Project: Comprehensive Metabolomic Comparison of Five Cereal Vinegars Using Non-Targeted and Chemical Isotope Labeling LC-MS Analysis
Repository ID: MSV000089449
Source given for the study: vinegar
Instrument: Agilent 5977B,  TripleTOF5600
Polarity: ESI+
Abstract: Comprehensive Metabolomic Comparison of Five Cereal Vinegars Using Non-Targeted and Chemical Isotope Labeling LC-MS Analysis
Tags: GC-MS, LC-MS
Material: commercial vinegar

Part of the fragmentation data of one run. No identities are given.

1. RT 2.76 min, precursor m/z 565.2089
++ 5 to 25%: m/z 191.049; 221.128; 254.148; 273.084; 345.067; 375.154; 430.153; 434.123; 476.174; 537.206; 547.188
+++ 25 to 60%: m/z 255.090; 273.101; 293.119; 357.155; 375.170
++++ over 60%: m/z 458.153; 565.213

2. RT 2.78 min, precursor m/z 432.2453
++ 5 to 25%: m/z 70.070; 72.084; 86.097; 127.085; 141.098; 144.102; 200.072; 215.063; 218.079; 219.137; 327.195; 327.213; 386.200; 414.154; 414.175
+++ 25 to 60%: m/z 169.096; 214.116
++++ over 60%: m/z 186.123

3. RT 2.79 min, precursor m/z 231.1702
+ up to 5%: m/z 57.062; 70.065; 71.070; 155.064; 169.077; 171.091; 186.112; 231.171
++ 5 to 25%: m/z 55.057; 114.091; 118.084; 170.083; 185.107
++++ over 60%: m/z 72.083; 86.097

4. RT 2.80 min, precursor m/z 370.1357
+ up to 5%: m/z 110.036; 119.035; 138.057; 352.136
++ 5 to 25%: m/z 135.030; 175.061
+++ 25 to 60%: m/z 238.093
++++ over 60%: m/z 192.088

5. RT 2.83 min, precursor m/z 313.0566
+++ 25 to 60%: m/z 56.969; 72.083; 112.989; 121.067; 133.081; 167.084; 177.006; 193.022; 193.096; 195.078; 203.003; 269.129; 295.051
++++ over 60%: m/z 70.068; 131.001; 175.006; 267.091; 295.099

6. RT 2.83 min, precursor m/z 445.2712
+++ 25 to 60%: m/z 70.068; 73.049; 84.044; 130.052; 183.107; 199.144; 229.111; 229.157; 231.102; 265.100; 267.057; 298.208; 341.029; 427.168
++++ over 60%: m/z 72.083; 231.161; 247.125; 283.035

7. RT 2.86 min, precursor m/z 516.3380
+ up to 5%: m/z 72.082; 86.096; 196.062; 216.097; 217.155; 401.231; 498.267
++ 5 to 25%: m/z 70.067; 116.071; 143.118; 171.111; 288.190; 499.275
++++ over 60%: m/z 229.156

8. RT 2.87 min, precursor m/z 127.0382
+ up to 5%: m/z 50.018; 51.024; 51.029; 52.036; 53.006; 62.016; 67.019; 68.999; 69.071; 71.014; 83.014; 97.027; 125.017
++ 5 to 25%: m/z 53.041; 55.021; 81.033; 109.026
++++ over 60%: m/z 127.037

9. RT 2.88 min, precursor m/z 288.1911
+ up to 5%: m/z 100.076; 118.085
++ 5 to 25%: m/z 55.058; 128.071; 129.074; 171.112; 217.150
++++ over 60%: m/z 72.083; 143.118

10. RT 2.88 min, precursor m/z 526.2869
+ up to 5%: m/z 195.115; 232.102; 257.146
++ 5 to 25%: m/z 70.067; 130.085; 213.120; 229.148; 298.113; 490.217
+++ 25 to 60%: m/z 173.090
++++ over 60%: m/z 270.145

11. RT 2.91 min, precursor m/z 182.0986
+ up to 5%: m/z 56.971; 80.056; 164.110
++ 5 to 25%: m/z 79.058; 85.012; 97.014; 110.069; 113.041; 124.021; 125.028; 126.040; 138.039; 141.057; 164.062
+++ 25 to 60%: m/z 140.052; 167.075
++++ over 60%: m/z 166.066; 182.098

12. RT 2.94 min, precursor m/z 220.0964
+ up to 5%: m/z 51.025; 158.100; 174.102; 174.121; 186.090
++ 5 to 25%: m/z 53.042; 202.121; 204.103; 220.100
++++ over 60%: m/z 81.035
